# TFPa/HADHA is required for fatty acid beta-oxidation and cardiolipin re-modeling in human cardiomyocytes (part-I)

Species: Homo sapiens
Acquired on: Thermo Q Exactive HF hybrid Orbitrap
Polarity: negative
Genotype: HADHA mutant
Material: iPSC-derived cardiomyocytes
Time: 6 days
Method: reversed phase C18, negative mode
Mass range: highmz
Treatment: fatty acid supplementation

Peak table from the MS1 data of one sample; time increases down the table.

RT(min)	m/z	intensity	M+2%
4.37	1266.725	2.5e4	-
4.37	1644.027	1.6e4	-
4.37	1793.044	1.5e4	-
4.37	1714.021	2.0e4	-
4.37	1308.749	1.2e5	-
4.37	1293.730	8.7e4	-
4.37	1367.768	8.5e4	29
4.37	1715.026	8.5e4	62
4.37	1587.044	4.7e4	-
4.37	1247.723	4.1e4	31
4.37	1340.738	3.4e4	-
4.37	1344.730	3.3e4	-
4.37	1274.756	3.3e4	-
4.37	1385.725	2.6e4	-
4.37	1582.127	2.5e4	38
4.37	1323.714	2.3e4	31
4.37	1389.747	2.3e4	-
4.37	1329.717	2.2e4	40
4.37	1778.061	1.9e4	-
4.37	1710.012	1.9e4	-
4.37	1346.709	1.7e4	-
4.37	1356.757	1.6e4	-
4.38	1270.764	2.3e4	-
4.38	1370.739	2.1e4	-
4.38	1737.012	1.7e4	-
4.38	1955.274	1.7e4	-
4.39	1632.150	1.7e4	-
4.39	1620.030	1.7e4	-
4.39	1597.049	4.9e4	-
4.39	1591.076	4.5e4	33
4.39	1852.056	3.8e4	88
4.39	1709.098	3.6e4	-
4.39	1600.103	3.4e4	57
4.39	1958.091	2.2e4	-
4.39	1734.101	2.0e4	-
4.39	1574.086	1.5e4	-
4.40	1876.088	1.1e5	70
4.40	1816.071	4.1e4	71
4.40	1863.079	3.1e4	-
4.40	1892.050	2.8e4	-
4.40	1562.045	2.1e4	-
4.40	1710.105	1.0e5	-
4.40	1663.106	1.0e5	-
4.40	1694.112	8.3e4	-
4.40	1810.055	3.2e4	88
4.40	1739.136	2.2e4	-
4.41	1736.123	9.9e4	-
4.41	1871.076	8.4e4	-
4.41	1761.113	5.1e4	-
4.41	1218.745	2.5e4	-
4.41	1742.120	2.3e4	-
4.41	1732.107	2.0e4	-
4.41	1772.563	4.6e4	-
4.41	1770.784	4.5e4	-
4.42	1522.056	5.9e4	-
4.42	1738.132	5.3e4	-
4.42	1758.106	3.2e4	-
4.42	1669.048	8.3e4	-
4.43	1870.070	7.1e4	-
4.43	1772.650	6.9e4	-
4.43	1773.562	6.8e4	-
4.43	1740.079	4.1e4	-
4.43	1535.026	3.2e4	-
4.43	1219.750	2.7e4	-
4.43	1773.483	1.2e5	42
4.44	1607.122	4.0e4	-
4.44	1359.835	2.0e4	-
4.44	1812.065	2.6e4	-
4.44	1395.295	2.3e4	-
4.45	1820.103	9.7e4	57
4.45	1631.040	6.0e4	-
4.45	1786.124	5.7e4	42
4.45	1824.131	5.3e4	-
4.45	1817.073	2.4e4	-
4.46	1311.779	3.1e4	-
4.47	1251.760	5.0e4	-
4.47	1825.139	4.0e4	-
4.47	1546.057	3.8e4	-
4.47	1733.078	3.7e4	78
4.47	1479.063	2.1e4	-
4.47	1852.073	2.0e4	-
4.47	1483.007	1.7e4	-
4.47	1393.972	1.7e4	-
4.47	1394.797	1.6e4	-
4.48	1695.060	1.0e5	-
4.48	1572.048	8.9e4	-
4.48	1540.059	8.6e4	88
4.48	1277.809	7.6e4	-
4.48	1501.056	6.9e4	-
4.48	1419.989	5.7e4	-
4.48	1533.022	4.7e4	-
4.48	1620.113	4.6e4	-
4.48	1741.045	4.5e4	-
4.48	1257.783	4.2e4	36
4.48	1466.086	3.8e4	68
4.48	1421.999	3.2e4	-
4.48	1580.107	2.8e4	-
4.48	1271.859	2.2e4	-
4.48	1447.012	1.7e4	-
4.48	1479.980	1.5e4	-
4.48	1562.060	1.1e5	-
4.48	1682.080	3.2e4	-
4.48	1717.037	2.9e4	-
4.48	1738.042	2.2e4	-
4.49	1477.046	2.6e4	-
4.49	1570.024	1.6e4	-
4.50	1639.086	1.0e5	-
4.50	1555.089	8.7e4	-
4.50	1557.027	8.4e4	-
4.50	1531.009	4.4e4	-
4.50	1495.820	3.6e4	-
4.50	1251.791	3.3e4	-
4.50	1579.001	2.8e4	-
4.50	1498.274	1.6e4	-
4.50	1503.064	1.3e5	53
4.50	1670.049	1.2e5	87
4.50	1632.051	1.1e5	-
4.50	1621.045	7.4e4	-
4.50	1360.920	5.5e4	55
4.50	1225.783	4.6e4	-
4.50	1496.268	3.9e4	-
4.50	1603.008	3.9e4	-
4.50	1645.034	3.8e4	-
4.50	1694.034	3.8e4	-
4.50	1420.994	3.5e4	-
4.50	1394.057	2.8e4	53
4.50	1301.025	2.3e4	-
4.50	1272.862	2.0e4	-
4.50	1423.007	1.9e4	-
4.50	1716.033	1.9e4	-
4.50	1247.837	1.7e4	-
4.50	1708.013	1.7e4	-
4.50	1516.059	4.0e4	-
4.50	1606.019	1.8e4	-
4.51	1834.199	2.2e4	52
4.51	1739.047	2.0e4	-
4.51	1653.073	1.5e4	-
4.51	1705.007	1.5e4	-
4.51	1745.080	8.6e4	-
4.51	1629.029	8.4e4	-
4.51	1771.203	6.6e4	33
4.51	1620.038	6.2e4	-
4.51	1860.213	5.3e4	62
4.51	1556.093	5.0e4	-
4.51	1692.028	4.7e4	-
4.51	1605.018	2.5e4	-
4.51	1883.199	2.3e4	93
4.51	1246.835	2.1e4	-
4.51	1810.195	1.9e4	-
4.52	1735.016	1.7e4	-
4.52	1595.100	4.9e4	-
4.53	1664.105	7.6e4	-
4.53	1718.053	7.4e4	-
4.53	1882.196	2.4e4	-
4.53	1685.104	2.2e4	-
4.53	1710.129	1.8e4	-
4.53	1711.117	3.5e4	-
4.53	1767.064	2.7e4	-
4.53	1693.132	1.9e4	-
4.53	1728.118	1.9e4	-
4.53	1531.099	2.0e4	-
4.53	1811.200	1.6e4	-
4.54	1646.051	1.1e5	-
4.54	1628.095	2.2e4	-
4.54	1709.125	2.1e4	-
4.55	1543.074	6.3e4	-
4.55	1627.094	4.5e4	-
4.55	1564.057	3.4e4	-
4.55	1690.013	2.6e4	-
4.55	1251.757	1.7e4	-
4.55	1679.109	1.7e4	-
4.55	1640.095	8.4e4	-
4.55	1597.041	7.6e4	-
4.55	1683.094	3.2e4	-
4.55	1632.116	2.0e4	-
4.56	1570.109	8.7e4	-
4.56	1596.033	8.0e4	-
4.56	1579.102	1.8e4	-
4.56	1642.007	1.6e4	-
4.56	1631.056	1.5e4	-
4.57	1629.046	1.6e4	-
4.57	1544.077	4.7e4	-
4.57	1621.029	4.4e4	-
4.57	1551.047	3.8e4	-
4.57	1668.018	3.7e4	-
4.57	1619.016	2.4e4	-
4.57	1644.022	2.3e4	-
4.57	1546.011	2.3e4	-
4.57	1691.015	2.2e4	-
4.57	1578.079	1.6e4	-
4.57	1606.023	1.6e4	-
4.57	1227.759	6.1e4	27
4.57	1601.074	5.0e4	-
4.57	1524.027	3.5e4	61
4.57	1633.067	2.7e4	-
4.57	1287.783	2.6e4	31
4.57	1557.106	1.8e4	-
4.57	1263.736	1.7e4	63
4.58	1277.812	2.7e4	38
4.59	1465.076	6.8e4	38
4.59	1485.063	2.5e4	-
4.59	1500.115	2.3e4	-
4.59	1561.089	1.1e5	51
4.59	1543.150	9.8e4	39
4.59	1439.061	8.8e4	-
4.59	1537.090	7.4e4	-
4.59	1463.081	7.4e4	-
4.59	1529.133	6.4e4	48
4.59	1588.119	5.5e4	-
4.59	1559.099	4.5e4	-
4.59	1566.123	3.0e4	-
4.59	1611.129	2.5e4	-
4.59	1528.126	1.9e4	-
4.59	1670.125	1.6e4	-
4.59	1887.875	1.5e4	-
4.59	1554.130	2.8e4	-
4.59	1551.135	2.1e4	-
4.59	1398.040	1.7e4	68
4.59	1509.087	1.6e4	-
4.60	1840.897	2.9e4	-
4.60	1631.125	1.5e4	-
4.60	1574.134	5.4e4	41
4.60	1486.132	4.9e4	67
4.60	1471.114	3.0e4	-
4.60	1886.902	1.9e4	-
4.60	1569.146	1.8e4	-
4.60	1893.899	1.8e4	-
4.60	1898.406	1.6e4	86
4.60	1896.379	1.5e4	-
4.61	1823.904	1.2e5	31
4.61	1446.613	1.2e5	-
4.61	1319.038	1.1e5	35
4.61	1459.616	8.5e4	-
4.61	1404.128	8.4e4	38
4.61	1851.418	7.9e4	37
4.61	1851.915	6.6e4	39
4.61	1600.135	6.1e4	-
4.61	1812.399	6.0e4	23
4.61	1838.903	5.1e4	-
4.61	1858.418	5.0e4	-
4.61	1508.185	4.6e4	-
4.61	1523.116	4.6e4	89
4.61	1622.138	4.4e4	-
4.61	1608.123	4.1e4	30
4.61	1819.910	4.0e4	-
4.61	1866.403	3.4e4	-
4.61	1876.908	3.2e4	-
4.61	1806.404	3.2e4	-
4.61	1628.158	2.9e4	55
4.61	1883.916	2.8e4	-
4.61	1846.400	2.6e4	86
4.61	1846.899	2.6e4	-
4.61	1869.906	2.5e4	-
4.61	1869.405	2.5e4	-
4.61	1623.194	2.5e4	-
4.61	1862.901	2.3e4	-
4.61	1502.108	2.2e4	-
4.61	1390.112	2.2e4	49
4.61	1860.408	2.2e4	-
4.61	1891.414	2.1e4	-
4.61	1889.907	2.0e4	-
4.61	1486.608	1.9e4	-
4.61	1893.399	1.9e4	67
4.61	1452.619	1.8e4	-
4.61	1773.900	1.8e4	-
4.61	1887.404	1.7e4	-
4.61	1882.395	1.6e4	-
4.61	1823.404	1.2e5	52
4.61	1471.618	9.7e4	-
4.61	1805.904	6.2e4	-
4.61	1333.054	5.3e4	37
4.61	1838.401	4.7e4	75
4.61	1797.404	3.1e4	-
4.61	1873.414	2.5e4	64
4.61	1466.630	1.9e4	-
4.61	1415.060	1.6e4	-
4.61	1473.620	5.3e4	-
4.61	1858.915	4.4e4	52
4.61	1819.410	4.4e4	52
4.61	1827.907	3.3e4	-
4.61	1841.907	2.8e4	-
4.61	1464.646	2.2e4	-
4.61	1780.419	2.0e4	-
4.61	1498.618	1.9e4	51
4.61	1784.884	1.7e4	-
4.61	1713.369	1.6e4	-
4.61	1817.925	1.1e5	-
4.61	1802.919	8.2e4	-
4.61	1805.404	7.9e4	-
4.61	1849.416	6.4e4	-
4.61	1458.618	6.2e4	-
4.61	1837.902	6.1e4	-
4.61	1830.908	5.1e4	55
4.61	1829.409	4.8e4	92
4.61	1839.898	4.6e4	-
4.61	1865.406	4.1e4	-
4.61	1509.184	4.1e4	-
4.61	1433.605	3.3e4	-
4.61	1859.410	3.2e4	-
4.61	1796.900	3.2e4	-
4.61	1890.916	3.1e4	-
4.61	1465.370	2.7e4	-
4.61	1776.891	2.5e4	-
4.61	1453.619	2.4e4	-
4.61	1457.141	2.4e4	-
4.61	1870.405	2.4e4	-
4.61	1873.912	2.2e4	82
4.61	1376.911	2.1e4	-
4.61	1485.604	2.1e4	-
4.61	1899.905	1.9e4	-
4.61	1807.400	1.9e4	-
4.61	1791.888	1.7e4	-
4.61	1834.908	3.3e4	-
4.62	1779.916	4.2e4	-
4.62	1867.904	2.7e4	-
4.62	1802.417	1.1e5	-
4.62	1829.909	4.4e4	-
4.62	1796.399	1.9e4	-
4.62	1446.115	1.6e4	-
4.62	1510.186	2.1e4	-
4.62	1883.412	1.9e4	-
4.62	1425.608	4.0e4	-
4.62	1465.638	2.6e4	-
4.63	1815.428	8.9e4	-
4.63	1818.420	8.0e4	-
4.63	1835.914	7.7e4	-
4.63	1803.416	6.9e4	-
4.63	1803.910	6.5e4	-
4.63	1777.390	5.7e4	-
4.63	1777.893	5.1e4	-
4.63	1880.423	4.4e4	-
4.63	1878.414	4.2e4	-
4.63	1828.906	4.1e4	-
4.63	1845.905	3.8e4	-
4.63	1848.910	3.6e4	-
4.63	1463.931	2.8e4	-
4.63	1892.905	2.5e4	-
4.63	1814.900	1.9e4	-
4.63	1375.908	1.8e4	-
4.63	1822.904	8.1e4	-
4.63	1481.124	3.3e4	-
4.63	1871.912	3.3e4	-
4.63	1464.366	2.8e4	-
4.63	1913.914	2.4e4	-
4.63	1455.148	1.8e4	-
4.63	1888.918	1.8e4	-
4.63	1907.899	1.6e4	-
4.64	1778.907	5.6e4	-
4.64	1449.096	5.3e4	-
4.64	1868.404	2.3e4	-
4.64	1470.149	1.9e4	-
4.64	1531.090	1.7e4	-
4.64	1380.991	1.6e4	-
4.64	1480.120	8.0e4	-
4.64	1879.924	5.1e4	52
4.64	1599.132	3.7e4	-
4.64	1874.906	1.6e4	-
4.64	1791.387	1.5e4	-
4.64	1905.902	1.5e4	-
4.65	1585.110	4.9e4	-
4.65	1868.905	2.4e4	-
4.65	1595.150	2.2e4	-
4.65	1890.412	2.2e4	-
4.65	1913.411	1.7e4	-
4.65	1467.068	4.0e4	-
4.65	1560.104	3.9e4	-
4.65	1623.124	2.4e4	-
4.65	1870.904	2.2e4	-
4.65	1614.138	6.9e4	66
4.65	1912.912	2.0e4	-
4.65	1623.194	1.9e4	-
4.65	1451.617	1.8e4	-
4.65	1790.397	1.7e4	-
4.66	1439.614	1.6e4	-
4.66	1672.138	1.2e5	-
4.66	1594.151	6.0e4	-
4.66	1269.805	4.4e4	-
4.66	1675.132	3.6e4	-
4.66	1569.141	2.3e4	-
4.66	1439.123	1.9e4	-
4.66	1295.821	1.1e5	33
4.66	1565.121	6.3e4	-
4.66	1239.758	1.9e4	-
4.66	1469.065	2.4e4	-
4.67	1673.143	1.1e5	-
4.67	1474.109	7.3e4	-
4.67	1497.103	6.6e4	64
4.67	1531.127	2.2e4	-
4.67	1485.058	1.5e4	-
4.67	1561.093	7.4e4	-
4.67	1567.149	7.3e4	-
4.67	1776.136	7.2e4	54
4.67	1495.086	5.2e4	-
4.67	1512.081	4.5e4	-
4.67	1553.129	3.6e4	-
4.67	1658.121	3.4e4	89
4.67	1362.082	3.4e4	33
4.67	1270.808	3.3e4	-
4.67	1662.108	3.2e4	99
4.67	1690.133	2.7e4	-
